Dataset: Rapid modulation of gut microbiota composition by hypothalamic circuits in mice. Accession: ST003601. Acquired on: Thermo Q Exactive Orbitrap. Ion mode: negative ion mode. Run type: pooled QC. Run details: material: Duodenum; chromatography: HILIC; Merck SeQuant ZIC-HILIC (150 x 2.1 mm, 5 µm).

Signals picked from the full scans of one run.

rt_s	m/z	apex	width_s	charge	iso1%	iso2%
602	133.0244	6.9e4	57	-	-	-
602	139.0049	5.9e4	48	-	-	-
605	338.1486	3.6e5	13	-	-	-
605	296.9814	3.2e5	25	-	-	-
605	460.2408	9.5e4	28	-	-	-
605	179.0359	8.0e4	35	-	-	-
605	134.0009	6.8e4	38	-	-	-
605	177.0348	5.0e4	13	-	-	-
608	245.9842	8.8e5	32	-	-	-
608	174.0416	8.2e5	16	-	-	-
608	249.0913	5.3e5	13	-	-	-
608	142.9996	3.8e5	13	-	-	-
608	278.1143	2.8e5	25	-	-	-
608	207.0516	2.5e5	99	-	-	-
608	400.2201	2.4e5	16	-	-	-
608	389.2041	2.2e5	29	1	17	-
608	346.1621	2.0e5	16	-	-	-
608	103.0048	1.9e5	32	-	-	-
608	146.0470	1.7e5	32	-	-	-
608	399.2752	1.6e5	16	-	-	-
608	360.1776	1.6e5	19	-	-	-
608	436.1955	1.4e5	25	-	-	-
608	471.2567	1.4e5	13	-	-	-
608	102.9578	1.3e5	32	-	-	-
608	300.1564	1.3e5	19	-	-	-
608	197.0230	1.1e5	67	-	-	-
608	116.0084	1.0e5	64	-	-	-
608	190.0551	9.2e4	38	-	-	-
608	132.9741	8.9e4	48	-	-	-
608	122.9769	6.1e4	41	-	-	-
608	180.9007	5.7e4	19	-	-	-
608	207.8375	5.3e4	25	-	-	-
608	158.0833	4.9e4	38	-	-	-
608	124.0164	3.4e4	25	-	-	-
611	487.2513	8.1e5	9	-	-	-
611	403.2198	3.4e5	13	-	-	-
611	254.0154	2.8e5	29	-	-	-
611	390.8702	2.2e5	28	1	38	-
611	114.0573	2.1e5	10	-	-	-
611	381.1544	1.9e5	16	-	-	-
611	439.1962	1.8e5	16	-	-	-
611	170.9980	1.6e5	13	-	-	-
611	472.2408	1.5e5	28	-	-	-
611	177.0413	1.3e5	48	-	-	-
611	435.1888	1.1e5	16	-	-	-
611	431.2153	1.0e5	22	-	-	-
611	231.9199	9.4e4	19	-	-	-
611	397.1675	8.9e4	19	-	-	-
611	408.8809	8.4e4	32	-	-	-
611	222.0269	8.1e4	35	-	-	-
611	236.0777	7.8e4	22	-	-	-
611	141.9867	6.9e4	35	-	-	-
611	238.0206	6.8e4	35	-	-	-
611	442.2305	6.6e4	29	-	-	-
611	183.0052	6.4e4	35	-	-	-
611	159.0313	6.1e4	16	-	-	-
611	157.0517	5.4e4	35	-	-	-
611	383.1526	4.7e4	19	-	-	-
611	325.0414	4.0e4	32	-	-	-
615	229.9374	6.3e5	45	-	-	-
615	244.1303	5.4e5	16	-	-	-
615	136.8644	5.2e5	67	-	-	-
615	405.1450	4.7e5	9	-	-	-
615	189.8588	3.9e5	25	-	-	-
615	233.9303	3.5e5	29	-	-	-
615	249.9422	3.0e5	29	-	-	-
615	90.9828	2.8e5	16	-	-	-
615	345.1781	2.6e5	29	-	-	-
615	186.9347	2.6e5	38	-	-	-
615	280.1066	2.1e5	16	-	-	-
615	80.9782	2.1e5	25	-	-	-
615	415.2198	1.7e5	19	-	-	-
615	347.0752	1.7e5	13	-	-	-
615	188.9427	1.6e5	29	-	-	-
615	80.9655	1.3e5	19	-	-	-
615	185.9482	9.2e4	19	-	-	-
615	205.8402	8.4e4	22	-	-	-
615	191.8560	8.2e4	16	-	-	-
615	142.9450	7.2e4	25	-	-	-
615	140.0366	4.3e4	32	-	-	-
615	96.9705	4.0e4	25	-	-	-
618	287.0519	7.5e5	13	-	-	-
618	256.0285	7.5e5	13	-	-	-
618	138.9719	6.7e5	13	-	-	-
618	158.8478	6.4e5	25	-	-	-
618	187.8618	6.4e5	22	-	-	-
618	164.9872	6.0e5	13	-	-	-
618	174.0569	5.9e5	13	-	-	-
618	219.0150	4.8e5	35	-	-	-
618	195.0517	4.5e5	35	-	-	-
618	221.9033	4.2e5	25	-	-	-
618	91.0277	3.1e5	38	-	-	-
618	113.0006	2.6e5	41	-	-	-
618	258.8186	2.6e5	16	-	-	-
618	112.9888	1.9e5	29	-	-	-
618	73.0296	1.5e5	29	-	-	-
618	157.9322	1.2e5	29	-	-	-
618	130.0522	1.1e5	64	-	-	-
618	260.8157	9.6e4	19	-	-	-
618	129.9376	7.7e4	35	-	-	-
618	302.0728	7.7e4	25	-	-	-
618	178.0519	7.6e4	25	-	-	-
618	137.0368	6.8e4	38	-	-	-
618	389.2464	4.7e4	16	-	-	-
618	122.0869	4.3e4	32	-	-	-
618	132.0314	3.6e4	16	-	-	-
618	213.0180	2.9e4	25	-	-	-
621	245.1143	7.0e5	13	-	-	-
621	75.0090	5.4e5	73	-	-	-
621	142.9998	4.6e5	16	-	-	-
621	209.0671	4.6e5	35	-	-	-
621	120.0137	4.1e5	19	-	-	-
621	332.1252	3.2e5	13	-	-	-
621	236.9714	2.7e5	19	-	-	-
621	172.0262	2.0e5	13	-	-	-
621	513.2672	1.7e5	22	-	-	-
621	154.0157	1.3e5	22	-	-	-
621	239.0775	1.2e5	61	-	-	-
621	158.9921	1.1e5	64	-	-	-
621	187.0984	9.5e4	35	-	-	-
621	96.9610	9.5e4	29	-	-	-
621	175.9427	9.1e4	25	-	-	-
621	102.0206	6.8e4	32	-	-	-
621	223.0464	6.6e4	70	-	-	-
621	177.9139	6.3e4	19	-	-	-
621	226.0129	6.2e4	19	-	-	-
621	218.1038	6.2e4	45	-	-	-
621	144.0677	5.3e4	38	-	-	-
621	61.9865	4.5e4	19	-	-	-
624	217.1198	8.0e5	13	-	-	-
624	444.2100	7.8e5	13	-	-	-
624	68.9958	5.5e5	32	-	-	-
624	375.1887	4.3e5	13	-	-	-
624	208.9352	3.6e5	25	-	-	-
624	354.1439	3.6e5	13	-	-	-
624	248.9219	2.9e5	25	-	-	-
624	267.9524	2.6e5	35	-	-	-
624	329.1829	2.2e5	16	-	-	-
624	425.1808	2.1e5	25	-	-	-
624	203.9372	2.0e5	25	-	-	-
624	411.1656	1.8e5	13	-	-	-
624	439.1968	1.7e5	13	-	-	-
624	210.9321	1.7e5	29	-	-	-
624	88.0045	1.7e5	44	-	-	-
624	80.9778	1.6e5	26	-	-	-
624	371.1940	1.6e5	19	-	-	-
624	116.9299	1.4e5	19	-	-	-
624	356.1411	1.4e5	16	-	-	-
624	300.0393	1.4e5	13	-	-	-
624	197.0675	1.0e5	29	-	-	-
624	416.2151	9.6e4	29	-	-	-
624	235.9538	9.5e4	16	-	-	-
624	82.9546	9.4e4	22	-	-	-
624	151.0623	9.3e4	41	-	-	-
624	398.2048	8.3e4	13	-	-	-
624	90.9893	7.0e4	79	-	-	-
624	137.1056	6.4e4	29	-	-	-
624	94.0053	6.3e4	22	-	-	-
624	427.1784	5.9e4	19	-	-	-
624	236.0051	5.7e4	19	-	-	-
624	159.9730	5.5e4	13	-	-	-
624	222.9032	4.7e4	16	-	-	-
627	318.1671	7.3e5	32	1	12	-
627	130.0885	4.8e5	73	-	-	-
627	301.1517	4.4e5	16	1	12	-
627	529.2618	2.2e5	13	-	-	-
627	614.3172	2.0e5	13	-	-	-
627	172.9588	1.9e5	48	-	-	-
627	113.9902	1.7e5	70	-	-	-
627	320.1286	1.7e5	19	-	-	-
627	146.0834	1.5e5	26	-	-	-
627	373.1728	1.2e5	13	-	-	-
627	245.9473	1.0e5	57	-	-	-
627	417.1992	9.0e4	29	-	-	-
627	121.0307	8.0e4	64	-	-	-
627	229.0045	7.5e4	32	-	-	-
627	229.0062	7.4e4	26	-	-	-
627	154.0587	6.9e4	32	-	-	-
627	137.0256	6.5e4	73	-	-	-
627	166.0155	5.6e4	29	-	-	-
627	126.0210	5.3e4	38	-	-	-
627	138.0321	4.2e4	32	-	-	-
631	274.1405	5.3e5	13	-	-	-
631	207.9946	2.9e5	13	-	-	-
631	404.0362	2.1e5	10	-	-	-
631	315.1674	2.1e5	13	-	-	-
631	98.0256	6.4e4	51	-	-	-
631	126.0321	5.1e4	29	-	-	-
637	277.0862	1.5e5	13	-	-	-
637	108.9032	1.0e5	13	-	-	-
640	202.8927	3.6e5	19	-	-	-
640	204.8899	1.6e5	16	-	-	-
640	538.7368	1.1e5	13	-	-	-
640	128.9987	1.1e5	19	-	-	-
640	122.9272	9.0e4	16	-	-	-
640	84.9697	8.5e4	16	-	-	-
640	110.9003	7.5e4	13	-	-	-
640	374.0263	7.0e4	13	-	-	-
643	286.8532	6.5e5	19	-	-	-
643	716.6908	3.9e5	13	-	-	-
643	90.9810	3.9e5	57	-	-	-
643	370.8148	3.8e5	16	-	-	-
643	288.8508	3.7e5	16	-	-	-
643	300.8780	2.5e5	16	-	-	-
643	718.6889	2.5e5	16	-	-	-
643	372.8121	2.5e5	16	-	-	-
643	172.9865	2.2e5	19	-	-	-
643	145.9509	2.1e5	19	-	-	-
643	454.7760	2.0e5	16	-	-	-
643	468.8006	1.9e5	16	-	-	-
643	800.6514	1.9e5	13	-	-	-
643	802.6507	1.5e5	13	-	-	-
643	552.7614	1.5e5	13	-	-	-
643	132.9629	1.3e5	16	-	-	-
643	456.7729	1.3e5	16	-	-	-
643	196.9477	9.3e4	22	-	-	-
643	94.0121	7.8e4	124	-	-	-
643	364.8701	7.8e4	16	-	-	-
643	884.6145	6.5e4	13	-	-	-
643	216.9173	6.3e4	13	-	-	-
647	384.8394	2.4e5	16	-	-	-
647	129.0011	1.7e5	13	-	-	-
647	90.9948	1.2e5	51	-	-	-
647	280.9079	1.1e5	19	-	-	-
647	142.9763	8.3e4	19	-	-	-
647	266.9498	5.9e4	16	-	-	-
650	128.9650	6.0e5	19	-	-	-
650	170.9979	4.6e5	9	-	-	-
656	124.0024	8.1e5	10	-	-	-
656	91.9907	7.8e4	25	-	-	-
656	172.0263	4.3e4	35	-	-	-
659	191.9956	4.2e5	13	-	-	-
659	137.0256	7.1e4	35	-	-	-
662	144.9246	1.7e5	16	-	-	-
662	421.1751	1.6e5	13	-	-	-
666	341.1092	8.6e5	13	-	-	-
666	475.1302	7.3e5	10	-	-	-
666	238.9785	4.7e5	13	-	-	-
666	68.9958	4.5e5	19	-	-	-
666	132.8690	3.5e5	16	-	-	-
666	196.0734	2.4e5	13	-	-	-
666	558.2898	2.3e5	13	-	-	-
666	430.2304	2.0e5	13	-	-	-
666	172.9587	1.9e5	19	-	-	-
666	154.0157	8.0e4	25	-	-	-
666	96.0099	7.7e4	35	-	-	-
666	144.0676	4.2e4	25	-	-	-
669	500.2468	7.5e5	16	-	-	-
669	140.9873	6.7e5	29	-	-	-
669	128.9342	6.7e5	16	-	-	-
669	298.1141	6.5e5	9	-	-	-
669	173.0100	6.1e5	13	-	-	-
669	190.0188	6.0e5	16	1	23	-
669	375.1887	5.9e5	19	-	-	-
669	175.0257	5.1e5	13	-	-	-
669	386.2046	4.3e5	13	-	-	-
669	332.1465	4.0e5	13	-	-	-
669	71.0139	3.6e5	29	-	-	-
669	187.9426	3.6e5	13	-	-	-
669	514.2837	3.2e5	13	-	-	-
669	149.0465	3.1e5	13	-	-	-
669	144.9930	3.1e5	19	-	-	-
669	433.1937	3.1e5	9	-	-	-
669	232.9313	3.1e5	13	-	-	-
669	215.0333	2.9e5	10	-	-	-
669	432.2095	2.7e5	9	-	-	-
669	112.0417	2.6e5	13	-	-	-
669	154.9997	2.5e5	13	-	-	-
669	165.0414	2.4e5	16	-	-	-
669	301.1515	2.3e5	19	-	-	-
669	245.0337	2.3e5	19	-	-	-
669	686.1444	2.1e5	19	-	-	-
669	372.1891	2.0e5	13	-	-	-
669	146.0292	2.0e5	29	-	-	-
669	446.2256	1.9e5	13	-	-	-
669	83.0255	1.8e5	35	-	-	-
669	229.9373	1.6e5	13	-	-	-
669	194.0135	1.6e5	13	-	-	-
669	373.1732	1.5e5	13	-	-	-
669	177.0349	1.5e5	16	-	-	-
669	203.9372	1.4e5	19	-	-	-
669	402.1995	1.4e5	13	-	-	-
669	147.0310	1.4e5	25	-	-	-
669	177.0411	1.3e5	19	-	-	-
669	72.9932	1.2e5	16	-	-	-
669	315.1676	1.2e5	22	-	-	-
669	116.9301	1.1e5	19	-	-	-
669	130.9312	1.1e5	16	-	-	-
669	229.0041	1.1e5	22	-	-	-
669	103.0047	1.1e5	32	-	-	-
669	233.9303	8.8e4	22	-	-	-
669	140.9816	8.7e4	22	-	-	-
669	125.0006	7.5e4	22	-	-	-
669	98.0256	7.3e4	25	-	-	-
669	99.0095	6.6e4	38	-	-	-
669	168.9821	6.3e4	22	-	-	-
669	84.0096	5.8e4	22	-	-	-
669	267.9523	5.3e4	22	-	-	-
669	157.0517	3.5e4	19	-	-	-
669	139.0048	3.3e4	16	-	-	-
672	237.0883	8.4e5	19	-	-	-
672	133.0101	6.0e5	19	-	-	-
672	320.0921	5.6e5	9	-	-	-
672	260.1249	2.5e5	13	-	-	-
672	725.3605	2.3e5	13	-	-	-
672	416.2153	2.0e5	19	-	-	-
672	259.0127	1.3e5	13	-	-	-
672	162.9835	9.8e4	38	-	-	-
672	150.9990	9.4e4	325	-	-	-
672	249.9422	8.1e4	22	-	-	-
672	158.9922	6.7e4	22	-	-	-
672	126.0211	6.7e4	19	-	-	-
672	201.1252	6.6e4	95	-	-	-
675	214.0241	4.8e5	9	-	-	-
675	90.9813	3.5e5	48	-	-	-
675	138.0208	6.7e4	38	-	-	-
675	279.2330	5.3e4	42	-	-	-
675	137.1055	4.9e4	25	-	-	-
675	158.0833	4.0e4	25	-	-	-
678	242.0550	8.7e5	10	-	-	-
678	112.0530	6.2e5	13	-	-	-
678	168.0369	3.6e5	13	-	-	-
678	346.1620	2.3e5	13	-	-	-
678	317.0104	9.8e4	13	-	-	-
678	188.0216	7.1e4	13	-	-	-
678	73.0296	4.5e4	25	-	-	-
678	138.0319	3.6e4	25	-	-	-
681	156.9918	6.8e5	10	-	-	-
681	245.9842	4.9e5	13	-	-	-
681	91.0279	3.7e5	35	-	-	-
681	173.0940	2.3e5	16	-	-	-
681	230.1149	1.6e5	16	-	-	-
681	273.0200	1.5e5	32	-	-	-
681	460.2048	8.8e4	13	-	-	-
681	146.9397	7.7e4	35	-	-	-
681	109.0420	6.4e4	38	-	-	-
685	187.1095	4.8e5	13	-	-	-
685	68.9958	3.9e5	19	-	-	-
685	361.1730	3.5e5	10	-	-	-
685	134.8661	3.3e5	10	-	-	-
685	86.0000	3.0e5	35	-	-	-
685	388.1839	2.8e5	10	-	-	-
685	182.9978	2.4e5	29	-	-	-
685	254.9816	1.8e5	10	-	-	-
685	178.9782	1.8e5	32	-	-	-
685	296.9815	1.1e5	29	-	-	-
685	92.0105	8.9e4	32	-	-	-
685	428.2150	4.2e4	19	-	-	-
688	176.0008	9.0e5	13	-	-	-
688	102.9576	2.9e5	10	-	-	-
691	152.0608	6.6e5	13	-	-	-
691	128.0366	6.4e5	19	-	-	-
691	178.9737	4.4e5	26	-	-	-
691	246.9600	1.9e5	23	-	-	-
691	174.0421	5.4e4	29	-	-	-
694	104.9550	7.3e5	19	-	-	-
694	157.0128	4.1e5	26	-	-	-
694	127.0026	3.5e5	26	-	-	-
694	330.9634	2.8e5	13	-	-	-
694	374.9065	2.7e5	19	-	-	-
694	442.8941	2.5e5	16	-	-	-
694	398.9511	2.4e5	16	-	-	-
694	240.9288	2.0e5	16	-	-	-
694	826.8541	1.8e5	13	-	-	-
694	62.2413	1.8e5	16	-	-	-
694	466.9382	1.8e5	16	-	-	-
694	554.9043	1.6e5	13	-	-	-
694	308.9160	1.4e5	13	-	-	-
694	725.3750	9.5e4	13	-	-	-
694	670.9017	8.7e4	19	-	-	-
694	65.4352	8.2e4	13	-	-	-
694	314.9477	8.0e4	13	-	-	-
694	68.9938	7.0e4	29	-	-	-
694	264.9344	5.6e4	29	-	-	-
698	792.8625	8.0e5	16	1	17	-
698	414.0432	5.9e5	13	-	-	-
698	622.8927	4.9e5	16	-	-	-
698	690.8809	4.8e5	16	-	-	-
698	112.9809	4.6e5	23	-	-	-
698	860.8504	4.3e5	13	-	-	-
698	482.0302	3.6e5	13	-	-	-
698	758.8691	3.4e5	16	-	-	-
698	113.0200	3.2e5	19	-	-	-
698	262.9757	2.5e5	16	-	-	-
698	316.9675	2.2e5	13	-	-	-
698	316.9286	2.1e5	16	-	-	-
698	84.9912	1.9e5	122	-	-	-
698	534.9246	1.7e5	16	-	-	-
698	602.9126	1.3e5	16	-	-	-
698	194.9893	1.3e5	23	-	-	-
698	79.2388	1.1e5	16	-	-	-
698	578.8693	9.0e4	16	-	-	-
698	222.9842	7.6e4	26	-	-	-
698	333.9383	7.0e4	26	-	-	-
698	181.0392	6.6e4	19	-	-	-
701	112.9958	1.5e5	19	-	-	-
704	455.1016	8.7e5	10	-	-	-
704	341.1094	2.7e5	10	-	-	-
704	201.0023	5.7e4	39	-	-	-
707	197.9639	7.2e4	39	-	-	-
